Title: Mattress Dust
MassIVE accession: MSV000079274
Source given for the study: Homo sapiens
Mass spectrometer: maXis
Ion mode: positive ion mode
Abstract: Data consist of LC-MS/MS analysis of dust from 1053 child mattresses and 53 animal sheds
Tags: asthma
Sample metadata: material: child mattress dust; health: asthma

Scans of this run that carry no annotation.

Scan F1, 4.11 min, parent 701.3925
S [above 33% of base peak]: 701.3921

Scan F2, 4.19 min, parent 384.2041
S [above 33% of base peak]: 384.2017
M [8-33%]: 177.1141, 382.2010

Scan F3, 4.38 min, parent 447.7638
S [above 33% of base peak]: 133.0865, 145.0164, 177.1133, 189.0424, 196.0806, 218.0983, 221.1369, 251.0793, 277.0947, 331.1691

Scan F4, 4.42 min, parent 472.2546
S [above 33% of base peak]: 472.2552
M [8-33%]: 469.2501
W [below 8%]: 133.0869, 144.0753, 177.1118, 469.7431

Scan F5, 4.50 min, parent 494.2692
S [above 33% of base peak]: 494.2701
M [8-33%]: 491.2498
W [below 8%]: 133.0873, 144.0715, 166.0899, 491.7563

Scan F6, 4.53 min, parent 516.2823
S [above 33% of base peak]: 516.2810
W [below 8%]: 133.0845, 144.0752, 177.1127, 221.1343, 513.2734, 513.7739

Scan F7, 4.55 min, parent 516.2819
S [above 33% of base peak]: 516.2802
M [8-33%]: 166.0895
W [below 8%]: 133.0845, 144.0784, 177.1090, 188.0999, 513.2549, 513.7656

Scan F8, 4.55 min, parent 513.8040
S [above 33% of base peak]: 133.0844, 144.0783, 166.0892, 177.1149, 221.1376

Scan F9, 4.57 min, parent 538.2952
S [above 33% of base peak]: 538.2948
M [8-33%]: 133.0860
W [below 8%]: 144.0769, 166.0876, 177.1132, 188.1068, 221.1389, 535.2807, 535.7879, 536.2872

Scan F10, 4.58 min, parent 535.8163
S [above 33% of base peak]: 133.0841, 144.0759, 166.0910, 177.1125, 221.1391
M [8-33%]: 188.1021

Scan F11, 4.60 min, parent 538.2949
S [above 33% of base peak]: 538.2930
M [8-33%]: 144.0795, 177.1101
W [below 8%]: 133.0837, 166.0897, 535.7847

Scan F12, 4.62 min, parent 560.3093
S [above 33% of base peak]: 560.3092
W [below 8%]: 133.0861, 144.0779, 166.0893, 177.1109, 221.1397, 233.0685, 557.2938, 557.8008, 558.7961

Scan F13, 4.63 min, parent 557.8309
S [above 33% of base peak]: 133.0876, 144.0745, 177.1110, 221.1413
M [8-33%]: 134.0888, 166.0891, 188.1050, 287.1465, 391.1891

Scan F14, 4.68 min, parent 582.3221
S [above 33% of base peak]: 582.3226
W [below 8%]: 133.0849, 144.0743, 177.1104, 188.0974, 221.1389, 579.3135, 579.8123, 580.3254

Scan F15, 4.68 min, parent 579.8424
S [above 33% of base peak]: 133.0863, 144.0755, 177.1102, 188.1048, 221.1375
M [8-33%]: 166.0894, 178.1150

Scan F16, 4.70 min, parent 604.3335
S [above 33% of base peak]: 604.3341
W [below 8%]: 133.0865, 144.0773, 166.0886, 177.1107, 178.1127, 188.1017, 221.1384, 233.0787, 265.1619, 601.3238, 601.8263, 602.3276

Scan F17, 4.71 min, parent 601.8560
S [above 33% of base peak]: 133.0865, 144.0770, 177.1121, 188.0997, 221.1354
M [8-33%]: 124.0794, 166.0886, 391.1867, 523.2852

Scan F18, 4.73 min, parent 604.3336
S [above 33% of base peak]: 604.3342
W [below 8%]: 133.0879, 166.0893, 177.1134, 221.1381, 601.8270

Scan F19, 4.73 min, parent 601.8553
S [above 33% of base peak]: 133.0866, 144.0767, 155.0980, 166.0901, 177.1108, 221.1331

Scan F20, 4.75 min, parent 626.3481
S [above 33% of base peak]: 626.3476
W [below 8%]: 133.0863, 144.0771, 166.0894, 177.1129, 188.1069, 210.1157, 623.3444, 623.8452, 624.3509

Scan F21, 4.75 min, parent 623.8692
S [above 33% of base peak]: 133.0867, 144.0774, 166.0881, 177.1111
M [8-33%]: 117.0913, 131.0715, 134.0892, 210.1206, 221.1397, 232.1280, 265.1631, 613.3275

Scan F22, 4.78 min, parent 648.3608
S [above 33% of base peak]: 648.3611
W [below 8%]: 133.0860, 144.0741, 166.0884, 177.1119, 188.1026, 221.1399, 232.1331, 639.3535, 645.3537, 645.8502, 646.3529, 646.8478

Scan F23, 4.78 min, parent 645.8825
S [above 33% of base peak]: 133.0856, 144.0766, 166.0886, 177.1120
M [8-33%]: 102.0678, 178.1155, 188.1007, 210.1111, 221.1420, 232.1276, 331.1680, 347.1709, 611.3275

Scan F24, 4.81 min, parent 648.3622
S [above 33% of base peak]: 648.3611
M [8-33%]: 133.0848, 144.0760, 177.1127, 221.1437
W [below 8%]: 134.0891, 155.0947, 166.0901, 188.0995

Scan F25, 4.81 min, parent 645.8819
S [above 33% of base peak]: 133.0857, 144.0768, 166.0872, 177.1119
M [8-33%]: 102.0662, 124.0814, 188.1009, 210.1164

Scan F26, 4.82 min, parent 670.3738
S [above 33% of base peak]: 670.3730
M [8-33%]: 166.0888
W [below 8%]: 133.0858, 144.0771, 177.1132, 188.1017, 221.1384, 222.1395, 391.1871, 551.2993, 667.3609, 667.8715

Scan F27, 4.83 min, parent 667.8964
S [above 33% of base peak]: 102.0678, 133.0853, 144.0779, 166.0892, 177.1132, 188.1035
M [8-33%]: 89.0593, 124.0793, 221.1387, 525.2713

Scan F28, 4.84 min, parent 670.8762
S [above 33% of base peak]: 670.8732
M [8-33%]: 133.0856, 144.0780, 146.0981, 155.0958, 177.1121
W [below 8%]: 102.0654, 166.0892, 188.1002

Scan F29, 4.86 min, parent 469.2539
S [above 33% of base peak]: 133.0862, 144.0749, 177.1111, 233.0713, 467.2506, 469.2536
M [8-33%]: 138.0295, 140.0286, 166.0897, 174.0739, 189.0452, 196.0854, 205.0698, 221.1367, 240.1048, 262.1232, 277.0968, 365.1516, 452.9084, 463.2448

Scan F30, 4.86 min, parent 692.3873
S [above 33% of base peak]: 692.3869
M [8-33%]: 133.0861, 144.0779, 166.0896
W [below 8%]: 134.0905, 177.1116, 178.1153, 221.1379, 265.1667, 287.1410, 435.2163, 689.3744, 689.8717

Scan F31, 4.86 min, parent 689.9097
S [above 33% of base peak]: 133.0850, 144.0770, 166.0896, 177.1101
M [8-33%]: 188.1036, 210.1162, 232.1266

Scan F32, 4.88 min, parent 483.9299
S [above 33% of base peak]: 133.0853, 481.9263, 482.2579, 483.9312
M [8-33%]: 139.0324, 144.0757, 166.0898, 177.1118, 188.1009, 189.0420, 196.0867, 207.0498, 218.0973, 251.0795, 262.1260, 277.0972, 365.1533, 481.2592

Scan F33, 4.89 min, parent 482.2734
S [above 33% of base peak]: 133.0861, 139.0325, 144.0751, 166.0897, 177.1107, 196.0843, 233.0672
M [8-33%]: 134.0898, 138.0348, 152.0609, 161.0630, 178.1144, 189.0446, 207.0533, 218.0989, 251.0798, 262.1266, 277.0969, 321.1184

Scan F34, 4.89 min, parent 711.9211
S [above 33% of base peak]: 133.0849, 144.0760, 166.0899, 177.1129
M [8-33%]: 122.0632, 131.0710, 188.1030, 221.1403, 254.1429

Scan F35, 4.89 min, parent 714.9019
S [above 33% of base peak]: 714.9009
M [8-33%]: 133.0865, 166.0883, 177.1086, 188.0992
W [below 8%]: 144.0781, 210.1123, 254.1370, 711.8941

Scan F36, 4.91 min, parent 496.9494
S [above 33% of base peak]: 133.0862, 144.0770, 145.0174, 166.0903, 174.0723, 177.1112, 196.0875, 218.0967, 221.1354, 233.0682, 277.0985
M [8-33%]: 148.0341, 161.0464, 188.1024, 189.0423, 207.0496, 437.2397, 481.9214

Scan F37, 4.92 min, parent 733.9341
S [above 33% of base peak]: 133.0872, 144.0759, 166.0906, 177.1113, 188.1025
M [8-33%]: 102.0652, 124.0793, 134.0903, 155.1006, 210.1164, 221.1404, 331.1727, 375.1972

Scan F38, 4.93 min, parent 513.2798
S [above 33% of base peak]: 511.2748, 513.2802
M [8-33%]: 133.0863, 138.0307, 144.0759, 166.0893, 177.1134, 511.6072
W [below 8%]: 139.0318, 162.0434, 182.0575, 210.1112, 232.1301, 233.0651, 234.0745, 240.1116, 277.0947, 321.1250, 365.1445

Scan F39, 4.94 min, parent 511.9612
S [above 33% of base peak]: 133.0853, 144.0761, 166.0900, 177.1117, 188.1003, 233.0667, 251.0779
M [8-33%]: 131.0585, 137.0508, 174.0751, 196.0827, 218.0975, 221.1399, 240.1087, 496.5959, 496.9437, 509.2858

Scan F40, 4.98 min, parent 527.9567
S [above 33% of base peak]: 133.0857, 526.2845, 527.9552
M [8-33%]: 139.0317, 144.0768, 166.0888, 177.1116, 188.1008, 210.1160, 221.1402, 240.1109, 277.0924, 331.1735, 525.9512
W [below 8%]: 183.0599, 481.2556, 525.2938

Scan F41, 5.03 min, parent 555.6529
S [above 33% of base peak]: 133.0861, 144.0760, 166.0903, 177.1130, 188.1019
M [8-33%]: 102.0654, 124.0821, 131.0675, 146.0939, 178.1138, 199.0970, 210.1131, 221.1372, 240.1086, 277.0958, 347.1682, 393.2078

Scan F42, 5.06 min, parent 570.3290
S [above 33% of base peak]: 133.0856, 144.0766, 166.0895, 177.1128, 188.1011
M [8-33%]: 102.0665, 124.0800, 131.0673, 155.0988, 175.0948, 178.1175, 210.1186, 221.1346, 232.1309, 262.1195, 305.1573, 349.1781, 375.1945, 525.2856

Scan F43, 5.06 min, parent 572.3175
S [above 33% of base peak]: 133.0856, 166.0887, 570.3071, 572.3161
M [8-33%]: 102.0673, 124.0809, 144.0766, 146.0954, 161.0473, 177.1114, 188.1015, 210.1155, 221.1388, 232.1288, 331.1692, 435.2125, 437.2318, 463.2571, 481.2617, 523.2692, 569.9734, 570.6439

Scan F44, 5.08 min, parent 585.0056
S [above 33% of base peak]: 102.0683, 133.0852, 144.0760, 166.0911, 177.1117, 188.1019
M [8-33%]: 113.0588, 124.0792, 174.0732, 178.1197, 210.1120, 221.1380, 232.1293, 240.1132, 251.0763, 265.1650, 393.2056, 437.2306, 567.2955

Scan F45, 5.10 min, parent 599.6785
S [above 33% of base peak]: 133.0857, 144.0765, 166.0900, 177.1111, 188.1008
M [8-33%]: 102.0674, 124.0774, 139.0329, 199.0928, 210.1154, 221.1372, 232.1278, 277.0934, 419.2224, 435.2198, 438.2344, 525.2819

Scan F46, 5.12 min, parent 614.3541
S [above 33% of base peak]: 133.0853, 144.0762, 166.0900, 177.1128, 188.1010
M [8-33%]: 210.1161, 218.0999, 221.1402, 232.1296, 254.1418, 265.1607, 287.1493, 493.2683, 569.3170

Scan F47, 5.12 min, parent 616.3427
S [above 33% of base peak]: 133.0857, 144.0764, 616.3434
M [8-33%]: 166.0902, 177.1114, 188.1017, 210.1171, 221.1380, 232.1280, 614.0003, 614.3384, 614.6644
W [below 8%]: 124.0813, 134.0891, 178.1168, 254.1382, 331.1815, 375.1951

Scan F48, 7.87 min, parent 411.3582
S [above 33% of base peak]: 153.0550, 170.0816
M [8-33%]: 124.0755, 125.0598, 152.0703, 171.0834, 187.1078
W [below 8%]: 154.0578, 169.0969, 282.2056, 299.2314

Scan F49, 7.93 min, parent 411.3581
S [above 33% of base peak]: 152.0703, 153.0545, 170.0808
M [8-33%]: 124.0760, 125.0601, 154.0590, 169.0968, 171.0829, 282.2095, 299.2320, 371.1609
W [below 8%]: 109.0637, 187.1051, 281.2280, 411.3633

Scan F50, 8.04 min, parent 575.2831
S [above 33% of base peak]: 575.2831
M [8-33%]: 455.3336
W [below 8%]: 456.3330

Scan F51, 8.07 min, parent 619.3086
S [above 33% of base peak]: 619.3088
W [below 8%]: 499.3586

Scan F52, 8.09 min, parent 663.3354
S [above 33% of base peak]: 663.3345
W [below 8%]: 371.1581, 543.3853, 563.4043, 661.4030

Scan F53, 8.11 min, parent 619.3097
S [above 33% of base peak]: 619.3090
M [8-33%]: 617.3700
W [below 8%]: 499.3607

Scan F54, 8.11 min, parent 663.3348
S [above 33% of base peak]: 663.3354
W [below 8%]: 543.3807, 563.3937

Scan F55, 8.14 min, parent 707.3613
S [above 33% of base peak]: 707.3623
W [below 8%]: 587.4100

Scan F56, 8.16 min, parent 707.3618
S [above 33% of base peak]: 707.3595
W [below 8%]: 228.2017, 587.4197

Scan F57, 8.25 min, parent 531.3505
S [above 33% of base peak]: 531.3494
W [below 8%]: 529.3592

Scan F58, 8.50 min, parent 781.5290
S [above 33% of base peak]: 781.5278

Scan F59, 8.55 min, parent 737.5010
S [above 33% of base peak]: 737.5003
W [below 8%]: 133.0854

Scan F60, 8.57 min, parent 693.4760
S [above 33% of base peak]: 693.4749
W [below 8%]: 133.0870
